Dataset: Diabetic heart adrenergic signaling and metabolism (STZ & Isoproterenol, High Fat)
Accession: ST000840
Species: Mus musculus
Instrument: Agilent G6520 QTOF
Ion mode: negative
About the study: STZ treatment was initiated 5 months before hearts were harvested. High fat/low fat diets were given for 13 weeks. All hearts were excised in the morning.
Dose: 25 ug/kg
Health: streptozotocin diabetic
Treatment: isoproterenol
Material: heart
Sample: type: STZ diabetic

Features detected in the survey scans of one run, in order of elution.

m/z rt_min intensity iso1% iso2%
380.958 28.99 9.1e2 - -
406.143 29.02 1.4e3 - -
837.507 29.04 3.2e3 28 -
791.527 29.04 1.6e3 - -
465.106 29.04 1.5e3 - -
265.136 29.04 9.0e2 - -
858.487 29.04 8.5e2 - -
856.480 29.09 3.5e3 - -
227.189 29.12 1.1e3 - -
828.964 29.16 1.2e3 - -
616.339 29.16 1.1e3 - -
275.095 29.17 8.3e2 - -
711.911 29.21 8.8e2 - -
723.486 29.21 8.4e2 - -
592.842 29.22 1.7e3 - -
846.499 29.22 9.6e2 - -
857.483 29.24 2.1e3 - -
256.225 29.31 1.1e3 - -
600.210 29.32 9.7e2 - -
965.958 29.32 8.5e2 - -
592.340 29.34 2.3e3 - -
282.239 29.34 8.6e2 - -
958.202 29.36 9.1e2 - -
938.964 29.37 9.5e2 - -
819.549 29.39 1.3e3 - -
846.517 29.40 1.3e3 - -
593.345 29.40 9.3e2 - -
248.961 29.44 1.2e3 - -
838.515 29.45 8.6e2 - -
289.044 29.47 1.2e3 - -
722.485 29.47 8.9e2 - -
465.112 29.49 1.1e3 - -
406.141 29.50 1.8e3 - -
329.272 29.54 2.5e3 33 -
872.517 29.54 1.2e3 - -
482.234 29.54 1.0e3 60 -
723.482 29.54 9.8e2 - -
309.207 29.55 9.2e2 - -
389.291 29.57 1.4e3 - -
256.224 29.57 1.1e3 - -
889.534 29.59 1.1e3 50 -
847.526 29.59 9.0e2 - -
336.883 29.59 8.9e2 - -
616.339 29.60 9.2e2 - -
832.549 29.62 2.9e3 - -
327.218 29.62 1.5e3 - -
285.084 29.62 9.4e2 - -
817.561 29.67 9.2e2 - -
233.031 29.69 8.4e2 - -
779.460 29.70 2.1e3 - -
700.470 29.70 1.0e3 - -
833.552 29.72 1.7e3 - -
828.959 29.74 1.3e3 - -
770.489 29.74 9.4e2 37 -
259.908 29.74 8.7e2 - -
780.466 29.75 1.2e3 - -
833.254 29.75 1.0e3 - -
831.254 29.77 3.9e3 - -
865.545 29.77 2.9e3 - -
380.958 29.77 9.4e2 - -
282.238 29.77 8.4e2 - -
817.554 29.80 8.6e2 - -
832.254 29.82 2.2e3 - -
840.538 29.82 8.6e2 - -
822.549 29.84 8.6e2 - -
830.256 29.87 3.7e3 - -
256.223 29.90 1.3e3 - -
793.545 29.92 9.5e2 - -
896.565 29.95 4.2e3 - -
866.543 29.97 1.5e3 - -
793.550 30.00 9.1e2 - -
116.954 30.02 1.0e3 - -
289.043 30.07 1.0e3 - -
208.060 30.07 8.3e2 - -
309.206 30.12 1.2e3 - -
833.543 30.15 1.5e3 - -
248.960 30.15 1.2e3 - -
233.032 30.18 8.5e2 - -
847.539 30.22 1.1e3 - -
777.493 30.22 1.1e3 - -
247.033 30.23 8.7e2 - -
861.765 30.23 8.3e2 - -
838.517 30.25 8.9e2 - -
826.571 30.25 8.6e2 - -
257.910 30.33 9.4e2 - -
227.190 30.35 1.1e3 - -
849.522 30.35 1.0e3 - -
777.496 30.43 1.1e3 - -
804.453 30.43 9.9e2 - -
701.471 30.45 8.3e2 - -
866.538 30.48 1.1e3 - -
825.569 30.52 1.1e3 - -
233.032 30.52 9.7e2 - -
802.512 30.52 8.9e2 - -
755.452 30.52 8.3e2 - -
256.222 30.53 1.3e3 - -
732.504 30.55 1.2e3 - -
443.110 30.55 1.2e3 - -
673.454 30.60 2.2e3 58 19
285.084 30.65 1.1e3 - -
793.544 30.67 1.4e3 - -
739.481 30.68 3.4e3 - -
779.469 30.68 1.3e3 - -
768.499 30.70 2.5e3 - -
878.556 30.71 9.2e2 - -
176.034 30.73 1.5e3 - -
309.207 30.73 1.2e3 - -
745.459 30.73 8.3e2 - -
726.513 30.75 9.6e2 - -
873.548 30.75 8.4e2 - -
465.107 30.80 1.5e3 34 -
838.520 30.80 1.2e3 - -
732.491 30.80 1.2e3 - -
791.519 30.80 8.6e2 - -
758.537 30.81 2.1e3 - -
804.448 30.81 1.6e3 - -
770.500 30.81 1.3e3 - -
755.453 30.81 1.0e3 - -
289.046 30.81 9.4e2 - -
282.239 30.83 8.7e2 - -
728.502 30.83 8.5e2 - -
769.494 30.88 1.2e3 - -
724.481 30.90 1.1e3 - -
792.542 30.91 2.4e3 - -
256.221 30.91 1.3e3 - -
233.028 30.93 8.6e2 - -
795.526 30.95 4.5e3 - -
849.519 30.96 1.5e3 - -
744.523 30.96 8.4e2 - -
600.209 30.98 1.4e3 - -
256.224 31.00 1.1e3 - -
759.539 31.00 1.1e3 - -
233.031 31.00 9.7e2 - -
991.917 31.00 9.1e2 - -
732.494 31.01 1.1e3 - -
797.517 31.03 1.1e3 - -
232.910 31.03 8.5e2 - -
804.446 31.05 1.5e3 - -
232.988 31.06 8.3e2 - -
796.520 31.08 2.8e3 - -
592.336 31.08 1.5e3 68 -
779.475 31.08 9.0e2 - -
831.464 31.08 8.6e2 - -
805.454 31.10 1.1e3 - -
442.117 31.11 1.0e3 - -
247.034 31.11 9.9e2 - -
819.553 31.13 3.0e3 - -
745.462 31.15 1.2e3 - -
732.505 31.18 1.2e3 - -
759.538 31.20 1.1e3 - -
786.485 31.20 9.7e2 - -
701.476 31.21 9.0e2 - -
327.217 31.23 1.9e3 - -
830.463 31.23 1.5e3 - -
823.544 31.23 1.1e3 - -
227.188 31.26 9.5e2 - -
289.043 31.26 9.5e2 - -
791.508 31.26 8.5e2 - -
938.963 31.28 9.5e2 29 -
832.499 31.31 8.4e2 - -
848.523 31.33 2.8e3 - -
831.466 31.33 1.0e3 - -
208.057 31.33 1.0e3 - -
309.206 31.36 9.5e2 - -
275.093 31.36 9.1e2 - -
257.911 31.36 8.4e2 - -
732.503 31.38 1.1e3 - -
592.340 31.41 1.4e3 - -
716.490 31.41 1.0e3 - -
146.018 31.41 1.0e3 - -
285.083 31.46 1.3e3 29 -
716.484 31.46 1.1e3 - -
465.103 31.48 1.1e3 - -
257.912 31.48 8.3e2 - -
823.531 31.51 1.1e3 - -
791.511 31.51 1.0e3 - -
289.043 31.51 8.5e2 - -
832.485 31.54 1.0e3 - -
732.492 31.58 1.0e3 61 -
779.514 31.58 9.4e2 - -
770.509 31.61 1.2e3 - -
303.220 31.61 1.1e3 - -
465.109 31.61 1.1e3 - -
442.115 31.61 8.9e2 - -
813.498 31.61 8.7e2 - -
789.503 31.61 8.4e2 - -
712.427 31.63 8.7e2 - -
715.482 31.64 3.6e3 - -
911.530 31.64 8.8e2 - -
120.030 31.68 9.9e2 - -
674.460 31.68 9.0e2 64 -
407.139 31.69 1.1e3 - -
479.155 31.71 9.3e2 - -
233.031 31.73 9.8e2 - -
138.932 31.73 9.2e2 - -
741.498 31.74 3.5e3 33 -
753.443 31.74 9.4e2 - -
838.524 31.76 1.9e3 - -
247.033 31.78 1.2e3 - -
771.500 31.78 8.8e2 - -
